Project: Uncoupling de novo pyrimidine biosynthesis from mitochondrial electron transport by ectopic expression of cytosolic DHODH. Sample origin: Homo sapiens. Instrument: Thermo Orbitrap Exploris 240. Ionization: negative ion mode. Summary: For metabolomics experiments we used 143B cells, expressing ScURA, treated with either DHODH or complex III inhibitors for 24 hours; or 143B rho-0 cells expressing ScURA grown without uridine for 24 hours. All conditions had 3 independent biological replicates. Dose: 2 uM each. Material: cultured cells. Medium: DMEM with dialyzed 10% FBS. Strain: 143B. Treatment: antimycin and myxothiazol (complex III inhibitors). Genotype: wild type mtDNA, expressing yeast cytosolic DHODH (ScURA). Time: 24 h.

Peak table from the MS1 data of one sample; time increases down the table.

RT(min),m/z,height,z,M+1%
7.25,197.022,6.5e5,-,-
7.25,316.117,5.3e5,-,-
7.25,693.262,2.5e5,-,-
7.26,237.124,8.9e5,-,-
7.26,60.986,5.5e5,-,-
7.26,78.959,2.9e5,-,-
7.26,293.176,1.7e5,-,-
7.26,346.126,1.1e5,-,-
7.28,436.158,1.1e6,1,24
7.28,304.071,5.0e5,-,-
7.28,226.048,1.4e5,-,-
7.28,114.028,1.1e5,-,-
7.29,121.029,2.4e5,-,-
7.29,112.999,1.5e5,-,-
7.31,165.019,5.7e5,-,-
7.31,143.035,4.7e5,-,-
7.31,131.035,3.6e5,-,-
7.31,185.082,2.1e5,-,-
7.33,367.105,1.5e6,-,-
7.33,119.035,5.2e5,-,-
7.33,366.108,4.3e5,-,-
7.33,387.164,3.5e5,-,-
7.33,360.122,2.7e5,-,-
7.33,149.046,1.9e5,-,-
7.33,97.030,1.2e5,-,-
7.34,113.024,1.1e6,-,-
7.34,130.062,4.2e5,-,-
7.34,390.143,1.8e5,-,-
7.34,95.014,1.5e5,-,-
7.36,116.928,1.2e6,-,-
7.36,166.054,1.2e6,-,-
7.36,347.074,5.0e5,-,-
7.36,171.066,2.5e5,-,-
7.36,183.139,1.2e5,-,-
7.37,310.126,5.9e5,-,-
7.37,547.168,3.1e5,-,-
7.37,526.118,2.3e5,-,-
7.37,684.083,1.7e5,-,-
7.37,268.104,1.7e5,-,-
7.37,169.098,1.6e5,-,-
7.37,188.093,1.6e5,-,-
7.39,101.024,1.2e6,-,-
7.39,242.052,1.2e6,-,-
7.39,417.187,5.3e5,-,-
7.39,188.068,4.1e5,-,-
7.39,170.997,2.6e5,-,-
7.39,368.108,2.1e5,-,-
7.39,141.017,2.0e5,-,-
7.39,115.076,1.4e5,-,-
7.39,147.030,1.4e5,-,-
7.40,359.119,1.4e6,-,-
7.40,277.033,1.0e6,-,-
7.40,161.045,6.3e5,-,-
7.40,842.165,5.5e5,1,31
7.40,128.997,3.5e5,-,-
7.40,282.065,2.8e5,-,-
7.40,241.012,2.5e5,-,-
7.42,686.099,4.2e5,-,-
7.42,421.586,3.4e5,-,-
7.42,331.555,3.0e5,-,-
7.42,166.994,2.1e5,-,-
7.42,84.991,1.4e5,-,-
7.43,174.957,7.0e5,-,-
7.43,309.109,4.2e5,-,-
7.43,508.121,3.1e5,-,-
7.43,249.109,2.5e5,-,-
7.43,89.043,1.7e5,-,-
7.45,157.087,3.6e5,-,-
7.45,85.029,3.5e5,-,-
7.45,239.065,2.6e5,-,-
7.45,434.134,2.4e5,-,-
7.46,304.061,6.3e5,-,-
7.46,385.146,3.3e5,-,-
7.46,191.020,2.4e5,-,-
7.46,329.062,2.1e5,-,-
7.46,257.078,2.0e5,-,-
7.48,237.134,2.4e5,-,-
7.48,173.045,1.7e5,-,-
7.48,238.128,1.4e5,-,-
7.50,496.109,7.0e5,-,-
7.50,60.009,2.6e5,-,-
7.51,404.053,1.4e5,-,-
7.53,830.152,5.6e5,-,-
7.53,281.160,1.6e5,-,-
7.54,356.149,6.6e5,-,-
7.54,61.000,5.7e5,-,-
7.54,243.039,3.6e5,-,-
7.54,457.167,3.6e5,-,-
7.54,199.134,2.6e5,-,-
7.56,60.991,8.0e5,-,-
7.56,329.087,4.6e5,-,-
7.56,226.865,4.3e5,-,-
7.56,514.106,3.0e5,-,-
7.56,474.127,1.4e5,-,-
7.56,517.164,1.3e5,-,-
7.56,254.221,1.3e5,-,-
7.57,145.058,6.5e5,-,-
7.57,510.060,1.9e5,-,-
7.57,283.191,1.7e5,-,-
7.59,167.044,1.2e6,-,-
